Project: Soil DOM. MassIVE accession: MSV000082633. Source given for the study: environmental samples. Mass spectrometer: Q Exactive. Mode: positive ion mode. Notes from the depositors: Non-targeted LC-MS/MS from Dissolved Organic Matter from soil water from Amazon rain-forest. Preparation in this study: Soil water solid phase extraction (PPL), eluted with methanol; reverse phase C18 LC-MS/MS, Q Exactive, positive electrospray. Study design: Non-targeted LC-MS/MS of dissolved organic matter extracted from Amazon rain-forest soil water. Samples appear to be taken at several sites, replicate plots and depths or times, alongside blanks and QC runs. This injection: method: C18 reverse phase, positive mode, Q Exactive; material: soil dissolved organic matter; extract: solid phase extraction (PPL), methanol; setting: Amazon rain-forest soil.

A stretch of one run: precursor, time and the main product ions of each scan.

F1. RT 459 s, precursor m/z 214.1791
peaks <- data.frame(mass = c(81.070, 91.054, 95.085, 97.064, 105.069, 119.085, 121.101, 123.116, 147.116, 164.143, 165.127, 182.153, 197.153, 214.179),
  rel = c(36, 12, 15, 4, 13, 15, 10, 9, 33, 7, 15, 22, 13, 100))

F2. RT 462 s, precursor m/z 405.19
peaks <- data.frame(mass = c(119.085, 123.080, 135.080, 159.081, 173.095, 253.121, 299.163, 327.158, 345.169, 355.152, 373.163, 387.177, 387.217, 405.190),
  rel = c(23, 21, 19, 20, 21, 24, 23, 37, 20, 20, 29, 29, 24, 100))

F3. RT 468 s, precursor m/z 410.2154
peaks <- data.frame(mass = c(227.106, 227.141, 269.151, 287.163, 297.146, 315.157, 333.168, 343.152, 347.184, 357.167, 361.163, 375.178, 375.217, 393.189),
  rel = c(17, 20, 20, 16, 22, 35, 24, 29, 27, 22, 24, 49, 21, 100))

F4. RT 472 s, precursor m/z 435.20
peaks <- data.frame(mass = c(93.069, 107.085, 109.064, 123.080, 135.080, 157.101, 173.095, 203.106, 207.101, 325.178, 357.169, 385.161, 417.231, 435.201),
  rel = c(26, 27, 39, 28, 28, 27, 26, 29, 27, 30, 29, 25, 26, 100))

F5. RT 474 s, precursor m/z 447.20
peaks <- data.frame(mass = c(107.085, 109.064, 119.085, 121.101, 173.095, 199.110, 201.090, 323.163, 351.157, 369.167, 369.206, 429.180, 429.230, 447.201),
  rel = c(19, 26, 22, 13, 22, 18, 12, 12, 12, 18, 18, 18, 22, 100))

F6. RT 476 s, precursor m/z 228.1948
peaks <- data.frame(mass = c(81.070, 83.085, 93.069, 95.085, 97.101, 109.101, 111.080, 119.085, 133.101, 147.116, 151.147, 175.147, 193.158, 228.195),
  rel = c(38, 34, 14, 100, 23, 59, 11, 18, 21, 15, 12, 71, 31, 14))

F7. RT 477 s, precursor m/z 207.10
peaks <- data.frame(mass = c(91.054, 117.069, 119.085, 147.080, 149.096, 164.083, 176.082, 177.054, 179.106, 189.090, 192.077, 207.101),
  rel = c(6, 6, 13, 3, 14, 22, 15, 3, 100, 3, 14, 67))

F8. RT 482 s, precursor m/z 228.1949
peaks <- data.frame(mass = c(81.070, 83.085, 93.069, 95.085, 97.101, 109.101, 111.080, 119.085, 133.100, 147.116, 151.147, 175.147, 193.158, 228.195),
  rel = c(41, 36, 13, 100, 28, 65, 12, 19, 23, 14, 12, 75, 30, 13))

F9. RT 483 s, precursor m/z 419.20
peaks <- data.frame(mass = c(95.085, 107.085, 135.080, 139.075, 173.095, 299.162, 327.121, 327.158, 341.136, 341.175, 369.169, 387.179, 401.193, 401.234),
  rel = c(66, 78, 72, 67, 65, 63, 74, 98, 76, 81, 100, 89, 69, 66))

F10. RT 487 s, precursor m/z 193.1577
peaks <- data.frame(mass = c(81.070, 91.054, 93.069, 95.085, 105.069, 107.085, 109.101, 119.085, 121.101, 133.100, 147.116, 149.132, 175.147, 193.158),
  rel = c(21, 11, 16, 36, 17, 17, 18, 28, 11, 32, 17, 15, 89, 100))

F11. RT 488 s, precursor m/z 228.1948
peaks <- data.frame(mass = c(81.070, 83.085, 93.069, 95.085, 97.101, 109.101, 111.080, 119.085, 133.100, 147.116, 151.147, 175.147, 193.158, 228.195),
  rel = c(40, 37, 13, 100, 29, 67, 11, 19, 23, 13, 13, 75, 32, 14))

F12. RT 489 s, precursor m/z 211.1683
peaks <- data.frame(mass = c(81.070, 83.085, 93.070, 95.085, 97.101, 105.070, 109.101, 119.085, 133.101, 147.116, 151.147, 175.147, 193.158, 211.167),
  rel = c(51, 40, 24, 100, 36, 21, 66, 41, 46, 24, 23, 97, 39, 27))

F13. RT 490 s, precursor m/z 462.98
peaks <- data.frame(mass = c(119.085, 145.100, 287.116, 301.132, 303.149, 367.043, 369.040, 428.212, 462.982),
  rel = c(3, 3, 86, 14, 6, 22, 24, 3, 100))

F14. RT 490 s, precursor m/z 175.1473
peaks <- data.frame(mass = c(79.054, 81.069, 88.021, 91.054, 93.070, 95.085, 105.069, 107.085, 119.085, 130.032, 133.100, 147.080, 147.116, 175.147),
  rel = c(6, 11, 12, 14, 11, 7, 17, 8, 27, 14, 31, 3, 17, 100))

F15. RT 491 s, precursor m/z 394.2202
peaks <- data.frame(mass = c(105.069, 107.049, 121.064, 123.080, 133.064, 135.080, 145.064, 147.080, 163.075, 177.090, 195.101, 299.162, 359.183, 377.195),
  rel = c(9, 8, 13, 7, 92, 23, 100, 40, 24, 9, 23, 6, 9, 14))

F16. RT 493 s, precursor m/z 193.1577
peaks <- data.frame(mass = c(81.070, 93.069, 95.085, 105.069, 107.085, 109.101, 119.085, 121.100, 133.100, 135.116, 147.116, 149.132, 175.147, 193.157),
  rel = c(21, 17, 36, 17, 12, 20, 26, 10, 26, 14, 18, 14, 85, 100))

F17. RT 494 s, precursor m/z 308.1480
peaks <- data.frame(mass = c(81.070, 95.085, 116.052, 137.041, 172.115, 189.090, 204.087, 217.085, 241.085, 259.095, 308.148),
  rel = c(2, 2, 46, 1, 32, 2, 2, 5, 2, 6, 100))

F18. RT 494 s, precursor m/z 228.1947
peaks <- data.frame(mass = c(81.070, 83.085, 93.069, 95.085, 97.101, 109.101, 111.080, 119.085, 133.100, 147.116, 151.147, 175.147, 193.158, 228.195),
  rel = c(40, 38, 13, 100, 28, 67, 12, 20, 24, 14, 12, 80, 34, 15))

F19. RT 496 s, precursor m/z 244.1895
peaks <- data.frame(mass = c(81.070, 83.085, 93.070, 107.085, 111.080, 121.101, 149.132, 159.116, 166.158, 167.142, 177.127, 184.169, 194.153, 212.164),
  rel = c(5, 7, 5, 5, 4, 4, 25, 5, 19, 13, 4, 5, 5, 100))

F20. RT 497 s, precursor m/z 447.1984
peaks <- data.frame(mass = c(93.069, 107.085, 111.080, 135.080, 147.080, 161.096, 189.090, 201.090, 295.167, 351.156, 369.167, 411.215, 429.185, 447.198),
  rel = c(13, 14, 13, 23, 13, 14, 24, 13, 12, 12, 13, 13, 24, 100))

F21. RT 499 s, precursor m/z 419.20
peaks <- data.frame(mass = c(95.085, 107.085, 119.085, 121.101, 135.080, 215.106, 299.162, 313.177, 323.162, 327.155, 341.172, 359.183, 387.180, 401.192),
  rel = c(92, 80, 82, 74, 85, 77, 74, 72, 90, 60, 100, 69, 68, 84))

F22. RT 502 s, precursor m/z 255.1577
peaks <- data.frame(mass = c(95.085, 109.101, 125.096, 135.080, 137.096, 139.075, 141.000, 149.132, 151.148, 167.142, 191.142, 193.158, 195.137, 255.158),
  rel = c(5, 16, 4, 4, 6, 12, 3, 11, 10, 9, 4, 4, 100, 10))

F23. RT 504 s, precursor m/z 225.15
peaks <- data.frame(mass = c(83.085, 100.112, 143.117, 225.148),
  rel = c(14, 100, 20, 79))

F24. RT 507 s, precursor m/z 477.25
peaks <- data.frame(mass = c(81.070, 95.085, 107.085, 109.064, 125.059, 133.100, 135.080, 145.101, 151.075, 159.116, 175.075, 189.090, 215.106, 445.177),
  rel = c(55, 48, 50, 100, 50, 91, 52, 57, 49, 53, 87, 49, 55, 51))

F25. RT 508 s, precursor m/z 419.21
peaks <- data.frame(mass = c(93.070, 107.085, 109.064, 119.085, 121.101, 135.080, 145.101, 161.096, 173.096, 187.111, 189.090, 341.172, 401.194, 419.206),
  rel = c(11, 11, 11, 19, 11, 11, 18, 11, 19, 11, 11, 20, 28, 100))

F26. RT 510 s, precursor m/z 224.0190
peaks <- data.frame(mass = c(113.963, 136.021, 141.958, 148.021, 159.969, 162.037, 166.985, 167.993, 179.993, 181.001, 182.009, 190.031, 191.039, 224.019),
  rel = c(3, 1, 3, 10, 3, 12, 13, 21, 2, 5, 16, 2, 3, 100))

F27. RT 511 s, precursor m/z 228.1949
peaks <- data.frame(mass = c(81.070, 83.085, 93.070, 95.085, 97.065, 105.070, 109.101, 119.085, 133.101, 161.132, 179.142, 196.169, 211.168, 228.195),
  rel = c(29, 10, 8, 41, 7, 8, 10, 14, 14, 20, 9, 27, 14, 100))

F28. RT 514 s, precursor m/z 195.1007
peaks <- data.frame(mass = c(91.054, 117.069, 119.085, 121.064, 130.988, 135.080, 138.067, 145.064, 149.096, 153.090, 162.067, 177.090, 180.077, 195.101),
  rel = c(3, 6, 6, 4, 2, 3, 34, 3, 20, 36, 6, 34, 7, 100))

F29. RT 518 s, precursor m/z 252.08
peaks <- data.frame(mass = c(188.106, 208.052, 216.101, 236.046, 237.054, 252.078),
  rel = c(4, 13, 3, 23, 86, 100))

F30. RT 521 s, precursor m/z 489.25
peaks <- data.frame(mass = c(81.070, 95.085, 105.069, 107.085, 109.064, 119.085, 121.101, 123.080, 133.100, 161.096, 173.096, 187.111, 189.090, 203.106),
  rel = c(49, 57, 45, 51, 100, 46, 53, 44, 81, 94, 53, 47, 43, 43))

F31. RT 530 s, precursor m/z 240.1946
peaks <- data.frame(mass = c(81.070, 83.085, 93.069, 95.085, 97.101, 109.101, 119.085, 133.101, 175.147, 180.174, 193.158, 211.168, 222.184, 240.195),
  rel = c(38, 31, 17, 91, 25, 62, 23, 26, 86, 20, 46, 18, 32, 100))

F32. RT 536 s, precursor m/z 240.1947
peaks <- data.frame(mass = c(81.070, 83.085, 93.069, 95.085, 97.101, 107.085, 109.101, 121.101, 133.101, 135.116, 175.147, 193.158, 222.184, 240.195),
  rel = c(52, 30, 19, 100, 26, 20, 56, 20, 16, 19, 66, 33, 22, 68))

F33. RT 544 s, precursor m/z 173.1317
peaks <- data.frame(mass = c(81.070, 91.054, 93.070, 105.069, 117.069, 119.085, 122.018, 131.085, 145.100, 150.013, 173.132),
  rel = c(2, 8, 3, 3, 9, 2, 7, 62, 12, 9, 100))

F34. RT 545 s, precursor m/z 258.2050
peaks <- data.frame(mass = c(81.070, 83.085, 93.069, 95.085, 97.101, 107.085, 121.101, 163.147, 173.132, 180.174, 181.158, 198.184, 208.169, 226.179),
  rel = c(9, 7, 4, 8, 5, 8, 7, 21, 8, 24, 10, 4, 7, 100))

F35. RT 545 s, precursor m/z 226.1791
peaks <- data.frame(mass = c(81.070, 83.085, 93.070, 95.085, 97.101, 107.085, 121.101, 163.147, 173.132, 180.174, 181.158, 198.184, 208.169, 226.179),
  rel = c(23, 21, 10, 20, 14, 16, 15, 32, 9, 73, 11, 9, 11, 100))

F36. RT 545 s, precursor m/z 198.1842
peaks <- data.frame(mass = c(81.070, 83.085, 91.054, 95.085, 97.101, 100.075, 107.085, 111.080, 114.091, 121.101, 128.106, 163.148, 181.158, 198.184),
  rel = c(14, 38, 91, 17, 23, 7, 18, 15, 16, 17, 7, 70, 49, 100))

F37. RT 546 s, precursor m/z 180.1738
peaks <- data.frame(mass = c(97.991, 113.964, 116.002, 122.950, 134.012, 138.030, 139.018, 180.174),
  rel = c(87, 6, 100, 6, 13, 5, 8, 47))

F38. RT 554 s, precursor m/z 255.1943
peaks <- data.frame(mass = c(95.085, 107.085, 109.101, 113.059, 121.101, 135.116, 137.095, 151.111, 161.132, 177.163, 179.142, 191.179, 219.173, 237.184),
  rel = c(34, 36, 64, 17, 38, 24, 20, 20, 23, 25, 25, 77, 42, 100))

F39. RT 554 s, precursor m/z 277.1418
peaks <- data.frame(mass = c(149.023, 175.074, 203.069, 217.158, 277.142),
  rel = c(100, 13, 11, 9, 8))

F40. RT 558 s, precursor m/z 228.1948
peaks <- data.frame(mass = c(81.070, 83.085, 93.069, 95.085, 97.101, 109.100, 111.080, 119.085, 133.100, 147.116, 151.147, 175.147, 193.157, 228.194),
  rel = c(41, 32, 12, 100, 27, 63, 10, 18, 21, 12, 10, 61, 25, 11))

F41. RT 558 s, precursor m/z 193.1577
peaks <- data.frame(mass = c(81.070, 91.054, 93.069, 95.085, 105.069, 107.085, 109.101, 119.085, 133.101, 135.116, 147.116, 149.132, 175.147, 193.158),
  rel = c(24, 11, 19, 41, 15, 16, 23, 28, 30, 11, 17, 18, 91, 100))

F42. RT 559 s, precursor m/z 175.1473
peaks <- data.frame(mass = c(79.054, 81.070, 88.021, 91.054, 93.069, 95.085, 105.069, 107.085, 109.101, 119.085, 131.085, 133.101, 147.116, 175.147),
  rel = c(5, 12, 2, 12, 13, 10, 14, 7, 2, 28, 2, 31, 17, 100))

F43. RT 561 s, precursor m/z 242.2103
peaks <- data.frame(mass = c(81.070, 83.085, 93.070, 95.085, 109.101, 119.085, 133.101, 147.116, 175.147, 192.174, 193.158, 210.184, 225.184, 242.210),
  rel = c(13, 9, 7, 19, 14, 6, 7, 4, 13, 4, 5, 27, 9, 100))

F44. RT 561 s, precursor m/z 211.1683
peaks <- data.frame(mass = c(81.070, 83.049, 83.085, 84.052, 91.054, 93.070, 95.085, 97.101, 109.101, 119.085, 133.101, 175.147, 193.158, 211.168),
  rel = c(52, 59, 43, 33, 18, 26, 100, 36, 57, 38, 43, 98, 38, 31))

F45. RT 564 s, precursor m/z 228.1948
peaks <- data.frame(mass = c(81.070, 83.085, 93.069, 95.085, 97.101, 109.101, 111.080, 119.085, 133.101, 147.116, 151.147, 175.147, 193.158, 228.195),
  rel = c(40, 31, 12, 100, 31, 70, 13, 18, 23, 12, 11, 82, 31, 15))

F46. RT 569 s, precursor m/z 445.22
peaks <- data.frame(mass = c(81.070, 95.085, 107.085, 119.085, 121.101, 123.080, 131.085, 135.079, 137.096, 149.095, 175.111, 177.090, 413.193, 445.217),
  rel = c(27, 23, 31, 26, 27, 24, 14, 15, 14, 14, 13, 23, 13, 100))

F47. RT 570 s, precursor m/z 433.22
peaks <- data.frame(mass = c(95.085, 99.043, 107.085, 109.064, 109.101, 119.085, 121.100, 135.080, 147.116, 187.111, 355.189, 383.183, 415.206, 433.221),
  rel = c(19, 13, 21, 13, 23, 11, 24, 12, 11, 20, 19, 20, 12, 100))

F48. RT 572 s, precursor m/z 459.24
peaks <- data.frame(mass = c(95.085, 107.085, 109.101, 119.085, 121.101, 133.100, 135.079, 149.095, 159.079, 159.116, 161.096, 205.122, 215.106, 459.242),
  rel = c(24, 27, 11, 25, 24, 12, 21, 15, 12, 12, 23, 11, 12, 100))

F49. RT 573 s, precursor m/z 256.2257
peaks <- data.frame(mass = c(81.070, 83.085, 95.085, 97.101, 109.101, 111.116, 121.101, 123.116, 133.101, 139.111, 147.116, 203.178, 221.189, 256.226),
  rel = c(65, 47, 100, 66, 56, 28, 41, 28, 25, 17, 22, 61, 41, 29))

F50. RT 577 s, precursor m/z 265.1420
peaks <- data.frame(mass = c(115.075, 121.028, 143.070, 149.059, 205.121, 233.116),
  rel = c(4, 9, 4, 83, 90, 100))

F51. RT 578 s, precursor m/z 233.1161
peaks <- data.frame(mass = c(121.028, 149.059, 159.116, 177.090, 205.121, 233.116),
  rel = c(17, 100, 4, 4, 68, 32))

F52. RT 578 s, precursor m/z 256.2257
peaks <- data.frame(mass = c(81.070, 83.085, 95.085, 97.101, 109.101, 111.117, 121.101, 123.116, 133.101, 147.116, 161.131, 203.179, 221.189, 256.226),
  rel = c(76, 55, 100, 73, 57, 28, 47, 35, 28, 27, 20, 64, 40, 34))

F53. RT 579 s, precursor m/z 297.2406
peaks <- data.frame(mass = c(81.070, 83.085, 93.069, 95.085, 105.033, 107.085, 109.101, 121.101, 135.116, 149.132, 191.179, 261.220, 279.230, 297.236),
  rel = c(61, 44, 35, 82, 52, 67, 44, 43, 100, 27, 31, 29, 98, 44))

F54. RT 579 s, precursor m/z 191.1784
peaks <- data.frame(mass = c(83.085, 91.054, 93.069, 95.085, 105.069, 107.085, 119.085, 121.064, 121.101, 131.085, 133.100, 135.116, 149.132, 191.178),
  rel = c(18, 12, 23, 7, 9, 44, 23, 3, 36, 4, 4, 100, 14, 26))

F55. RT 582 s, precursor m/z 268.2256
peaks <- data.frame(mass = c(81.070, 83.085, 93.069, 95.085, 107.085, 109.101, 121.101, 123.116, 133.101, 135.116, 149.132, 215.179, 251.199, 268.226),
  rel = c(91, 21, 19, 100, 14, 84, 35, 47, 17, 26, 15, 14, 44, 23))

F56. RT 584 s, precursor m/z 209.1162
peaks <- data.frame(mass = c(84.959, 119.085, 121.064, 135.080, 149.095, 151.075, 152.083, 159.080, 176.082, 177.090, 179.106, 191.106, 194.093, 209.116),
  rel = c(5, 7, 5, 6, 53, 16, 10, 6, 7, 100, 6, 6, 20, 20))

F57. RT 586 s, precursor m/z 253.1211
peaks <- data.frame(mass = c(105.033, 175.075, 207.080, 220.087, 235.111, 253.121),
  rel = c(6, 93, 10, 4, 100, 78))

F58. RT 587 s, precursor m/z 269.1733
peaks <- data.frame(mass = c(95.085, 107.085, 109.101, 135.080, 137.095, 139.075, 149.132, 151.147, 167.142, 191.142, 193.158, 195.137, 237.148, 269.173),
  rel = c(7, 6, 19, 12, 8, 11, 12, 11, 8, 9, 8, 100, 5, 15))

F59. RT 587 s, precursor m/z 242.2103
peaks <- data.frame(mass = c(81.070, 83.085, 95.085, 97.101, 107.085, 109.101, 111.116, 121.101, 123.116, 133.101, 147.116, 189.163, 207.173, 242.210),
  rel = c(62, 52, 100, 66, 19, 71, 19, 20, 40, 36, 19, 87, 51, 30))

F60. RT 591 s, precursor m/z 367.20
peaks <- data.frame(mass = c(83.085, 100.075, 100.112, 111.044, 128.070, 182.153, 210.148, 225.195, 242.174, 352.181, 367.204),
  rel = c(3, 10, 14, 12, 32, 21, 100, 12, 39, 4, 71))

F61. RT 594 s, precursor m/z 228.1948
peaks <- data.frame(mass = c(81.070, 83.085, 93.069, 95.085, 97.101, 109.101, 111.080, 119.085, 133.100, 147.116, 151.147, 175.147, 193.158, 228.195),
  rel = c(44, 37, 13, 100, 28, 68, 10, 19, 23, 13, 13, 79, 32, 15))

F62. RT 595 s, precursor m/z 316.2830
peaks <- data.frame(mass = c(88.075, 106.086, 255.231, 316.283),
  rel = c(100, 27, 53, 36))

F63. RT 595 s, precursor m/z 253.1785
peaks <- data.frame(mass = c(81.070, 95.085, 97.028, 99.044, 123.044, 133.100, 137.096, 141.054, 151.111, 175.147, 179.106, 197.116, 221.153, 253.179),
  rel = c(4, 5, 7, 4, 8, 4, 4, 41, 4, 4, 19, 100, 3, 19))

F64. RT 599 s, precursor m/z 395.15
peaks <- data.frame(mass = c(180.174, 197.200, 198.184, 377.351),
  rel = c(10, 100, 8, 57))

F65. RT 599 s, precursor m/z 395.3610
peaks <- data.frame(mass = c(163.147, 180.174, 197.200, 198.184, 377.351, 395.362),
  rel = c(2, 6, 62, 5, 41, 100))

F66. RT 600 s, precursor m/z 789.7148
peaks <- data.frame(mass = c(197.200, 377.351, 395.361),
  rel = c(18, 20, 100))

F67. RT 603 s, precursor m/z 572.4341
peaks <- data.frame(mass = c(83.085, 85.101, 87.044, 89.059, 99.117, 117.091, 119.085, 133.085, 141.163, 177.111, 229.216, 283.172, 555.410),
  rel = c(8, 36, 6, 100, 7, 7, 3, 62, 6, 17, 7, 6, 11))

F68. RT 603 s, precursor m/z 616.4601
peaks <- data.frame(mass = c(83.085, 85.101, 87.044, 89.059, 117.090, 133.085, 177.112, 229.216, 273.240, 599.430, 616.457),
  rel = c(8, 38, 7, 100, 9, 68, 19, 3, 7, 8, 3))

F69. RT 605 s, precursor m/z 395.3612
peaks <- data.frame(mass = c(180.174, 197.200, 198.184, 377.351, 395.361),
  rel = c(6, 61, 4, 39, 100))

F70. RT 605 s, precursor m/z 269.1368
peaks <- data.frame(mass = c(81.070, 95.085, 111.043, 115.039, 147.116, 153.054, 163.111, 181.049, 181.122, 191.106, 209.116, 219.101, 237.111, 251.200),
  rel = c(5, 5, 8, 7, 8, 14, 4, 6, 6, 9, 100, 4, 44, 17))

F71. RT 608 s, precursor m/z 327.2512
peaks <- data.frame(mass = c(81.070, 83.085, 95.085, 97.101, 109.101, 121.101, 123.116, 137.132, 141.127, 207.209, 217.194, 235.205, 295.131, 327.251),
  rel = c(96, 34, 100, 21, 66, 20, 49, 14, 50, 15, 31, 21, 16, 91))

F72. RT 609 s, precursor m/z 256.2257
peaks <- data.frame(mass = c(81.070, 83.085, 95.085, 97.101, 109.101, 111.116, 121.101, 123.116, 133.101, 139.111, 147.116, 203.178, 221.189, 256.226),
  rel = c(78, 52, 100, 70, 57, 35, 47, 34, 26, 24, 30, 75, 49, 38))

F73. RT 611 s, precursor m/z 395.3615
peaks <- data.frame(mass = c(81.070, 163.148, 180.174, 197.200, 198.184, 377.351, 395.361),
  rel = c(2, 2, 5, 55, 4, 36, 100))

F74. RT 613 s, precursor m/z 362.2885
peaks <- data.frame(mass = c(81.070, 83.085, 95.085, 97.101, 109.101, 121.101, 123.116, 135.116, 137.132, 207.210, 217.194, 229.179, 235.205, 327.251),
  rel = c(22, 10, 30, 8, 23, 7, 11, 5, 6, 13, 18, 7, 18, 100))

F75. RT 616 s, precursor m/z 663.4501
peaks <- data.frame(mass = c(251.044, 327.076, 383.139, 439.202, 495.264, 551.326, 607.388, 663.450),
  rel = c(4, 32, 50, 74, 100, 53, 33, 5))

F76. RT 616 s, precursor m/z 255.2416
peaks <- data.frame(mass = c(130.158, 156.138, 255.242),
  rel = c(100, 10, 41))

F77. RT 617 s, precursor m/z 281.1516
peaks <- data.frame(mass = c(175.075, 235.111, 248.119, 249.147, 249.184, 263.142, 281.152),
  rel = c(100, 5, 4, 5, 5, 86, 48))

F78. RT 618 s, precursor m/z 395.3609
peaks <- data.frame(mass = c(81.070, 95.085, 107.085, 137.096, 163.148, 180.174, 197.200, 198.185, 377.351, 378.095, 395.362),
  rel = c(2, 3, 2, 3, 2, 4, 62, 5, 39, 3, 100))

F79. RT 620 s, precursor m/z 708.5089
peaks <- data.frame(mass = c(327.076, 383.139, 439.201, 495.264, 551.326, 607.389, 663.449),
  rel = c(12, 28, 63, 100, 58, 55, 39))

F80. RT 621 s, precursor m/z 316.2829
peaks <- data.frame(mass = c(88.075, 106.086, 255.230, 298.272, 316.284),
  rel = c(50, 100, 21, 4, 16))

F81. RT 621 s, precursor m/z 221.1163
peaks <- data.frame(mass = c(133.101, 137.059, 137.095, 147.116, 161.095, 165.054, 165.090, 175.111, 179.106, 203.105, 203.178, 221.116),
  rel = c(7, 15, 3, 3, 100, 88, 7, 28, 60, 25, 3, 83))

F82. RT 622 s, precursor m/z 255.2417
peaks <- data.frame(mass = c(130.158, 156.138, 255.242),
  rel = c(100, 10, 42))

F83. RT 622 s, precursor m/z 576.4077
peaks <- data.frame(mass = c(87.044, 89.059, 121.064, 121.101, 133.085, 147.080, 149.096, 165.091, 177.112, 233.189, 277.214, 321.242, 447.255, 559.383),
  rel = c(21, 100, 41, 16, 94, 28, 15, 34, 31, 45, 56, 19, 17, 35))

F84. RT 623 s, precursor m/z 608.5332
peaks <- data.frame(mass = c(95.085, 107.085, 121.100, 133.086, 163.147, 197.200, 198.184, 215.212, 378.335, 393.347, 395.361, 412.392, 590.524, 608.533),
  rel = c(5, 5, 5, 5, 6, 61, 100, 11, 14, 19, 17, 5, 14, 73))

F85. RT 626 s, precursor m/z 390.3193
peaks <- data.frame(mass = c(81.070, 83.085, 95.085, 97.101, 99.080, 109.101, 111.116, 121.101, 123.116, 135.116, 245.224, 263.236, 299.256, 355.283),
  rel = c(17, 24, 22, 25, 8, 20, 15, 7, 10, 7, 9, 13, 39, 100))

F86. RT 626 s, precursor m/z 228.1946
peaks <- data.frame(mass = c(81.070, 83.085, 93.070, 95.085, 97.101, 109.101, 116.951, 119.085, 133.101, 151.148, 163.964, 175.147, 193.158, 228.195),
  rel = c(38, 41, 13, 100, 25, 71, 16, 20, 29, 13, 28, 74, 30, 14))

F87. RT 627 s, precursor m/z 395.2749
peaks <- data.frame(mass = c(180.174, 197.200, 198.185, 276.125, 289.132, 304.155, 305.164, 339.123, 359.211, 377.351, 395.276),
  rel = c(2, 25, 2, 2, 30, 43, 4, 4, 2, 16, 100))

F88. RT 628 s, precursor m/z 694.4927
peaks <- data.frame(mass = c(327.076, 383.139, 439.202, 495.264, 551.327, 607.389, 663.447),
  rel = c(14, 32, 52, 100, 51, 54, 32))

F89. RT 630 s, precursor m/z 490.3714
peaks <- data.frame(mass = c(81.070, 95.085, 104.106, 109.101, 118.086, 121.065, 123.117, 132.101, 147.116, 159.116, 215.143, 252.143, 472.361, 490.373),
  rel = c(4, 5, 46, 10, 11, 3, 4, 8, 4, 3, 3, 54, 30, 100))

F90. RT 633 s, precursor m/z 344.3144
peaks <- data.frame(mass = c(88.075, 106.086, 283.262, 344.314),
  rel = c(100, 24, 51, 40))

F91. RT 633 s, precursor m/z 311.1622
peaks <- data.frame(mass = c(133.064, 222.103, 251.142, 270.314, 279.136, 311.164),
  rel = c(3, 48, 100, 7, 84, 6))
